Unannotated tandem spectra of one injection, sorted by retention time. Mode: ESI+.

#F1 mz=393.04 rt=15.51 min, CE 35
230.91 9999

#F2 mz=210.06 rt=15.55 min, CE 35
192.85 9999
174.85 597

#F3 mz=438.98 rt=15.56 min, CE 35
420.93 9999
395.09 963
402.94 900
333.03 806
377.04 502

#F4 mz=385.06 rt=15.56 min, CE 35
367.11 9999
192.92 8695
175.07 3576
349.25 2763
376.41 2187
323.40 1864
222.99 1661
294.64 1366
204.29 1146
253.03 1087
303.54 1086
174.46 1020
287.40 991
129.01 798

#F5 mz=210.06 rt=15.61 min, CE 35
192.85 9999
174.89 610

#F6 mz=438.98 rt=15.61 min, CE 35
420.96 9999
402.96 897
395.06 890
333.05 760
377.03 503
305.06 411
393.94 410

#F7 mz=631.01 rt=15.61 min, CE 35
439.08 9999
421.05 1094
438.42 937

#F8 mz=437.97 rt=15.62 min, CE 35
393.95 9999
419.92 472
418.99 450

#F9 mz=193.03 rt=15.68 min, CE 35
174.87 9999
146.94 547

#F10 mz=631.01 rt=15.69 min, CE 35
439.02 9999
420.89 596

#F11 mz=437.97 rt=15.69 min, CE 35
393.98 9999
419.97 526
418.98 431

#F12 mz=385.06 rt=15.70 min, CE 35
192.95 9999
174.91 6865
367.06 6616
340.22 3581
128.83 2732
288.58 2145
375.86 1774
349.49 1373
341.01 1098
357.37 1022
330.52 998
342.27 958
110.58 923
372.89 897

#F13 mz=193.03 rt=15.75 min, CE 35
174.86 9999
146.86 598

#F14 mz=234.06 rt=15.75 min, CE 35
215.92 9999
205.99 4797
188.04 3278
217.02 2054
192.01 1198
189.17 790
177.11 707
174.09 677
190.08 535
192.87 431

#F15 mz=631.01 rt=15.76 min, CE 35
439.05 9999
421.04 405

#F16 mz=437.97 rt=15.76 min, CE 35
393.99 9999
419.01 621
420.06 510

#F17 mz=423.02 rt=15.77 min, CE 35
405.01 9999
358.62 1560
385.72 838
361.10 673
230.92 611
317.09 603
260.76 566

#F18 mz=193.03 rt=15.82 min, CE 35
174.87 9999
146.83 605

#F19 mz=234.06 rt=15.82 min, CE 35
215.98 9999
188.12 4155
205.97 4079
217.08 3549
192.17 1450
198.16 880
108.80 744
190.05 701
89.88 673
125.95 641
173.02 582
138.15 518
107.90 511
149.89 508

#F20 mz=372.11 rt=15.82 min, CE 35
192.86 9999
210.00 4267
174.91 3486
354.72 1473
146.81 525
179.96 478
354.02 474
128.88 416

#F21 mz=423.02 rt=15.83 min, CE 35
405.11 9999
358.74 2639
231.05 2065
361.10 1741
316.89 1617
404.40 1551
385.74 1316
377.02 777
301.13 743
343.08 653
236.46 618
320.93 591
354.07 537
324.89 535

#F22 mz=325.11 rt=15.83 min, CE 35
268.12 9999
269.15 1745
288.85 1492
270.88 421

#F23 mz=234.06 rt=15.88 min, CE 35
215.96 9999
205.91 4365
188.02 2993
216.96 1648
174.13 763
190.05 648
189.00 638
204.02 635
170.92 552
191.99 537
145.93 485
192.71 459
159.97 416

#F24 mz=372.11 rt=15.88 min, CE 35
192.82 9999
209.97 4421
174.91 3615
354.80 1169
354.16 829
146.84 649
179.98 627
128.98 507

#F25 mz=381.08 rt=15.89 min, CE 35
362.96 9999
200.89 9730
218.93 8788
305.25 4758
250.94 4218
178.96 3305
161.91 2519
306.10 2275
285.34 1405
345.00 1405
352.43 1404
244.86 1271
143.86 1193
335.06 1080

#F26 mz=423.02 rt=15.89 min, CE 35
405.05 9999
358.72 1925
230.94 1066
414.47 720
321.77 481
385.73 456
325.04 412

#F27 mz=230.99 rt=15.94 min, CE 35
212.94 9999
214.10 9174
203.07 3347
194.96 3081
187.09 3066
142.04 2649
109.13 2153
134.97 1907
102.91 1798
124.90 1420
184.09 1179
129.17 953
212.19 830
146.92 817

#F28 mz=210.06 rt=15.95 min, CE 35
192.87 9999
174.91 619

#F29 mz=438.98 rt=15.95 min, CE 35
420.91 9999
402.96 1158
332.97 893
395.09 742
376.98 551

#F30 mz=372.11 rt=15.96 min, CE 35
192.85 9999
209.99 4636
174.92 3105
354.86 1191
353.98 628
146.85 619
128.90 567

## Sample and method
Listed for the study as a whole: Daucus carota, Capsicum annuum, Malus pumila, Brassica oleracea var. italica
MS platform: LTQ-FT (Thermo Fisher Scientific)
Sample: tissue: fruit; organism: Fragaria x ananassa; isolate: KDRI2022_SE62_KP015
Project: LC-MS analysis of 15 vegetables and fruits
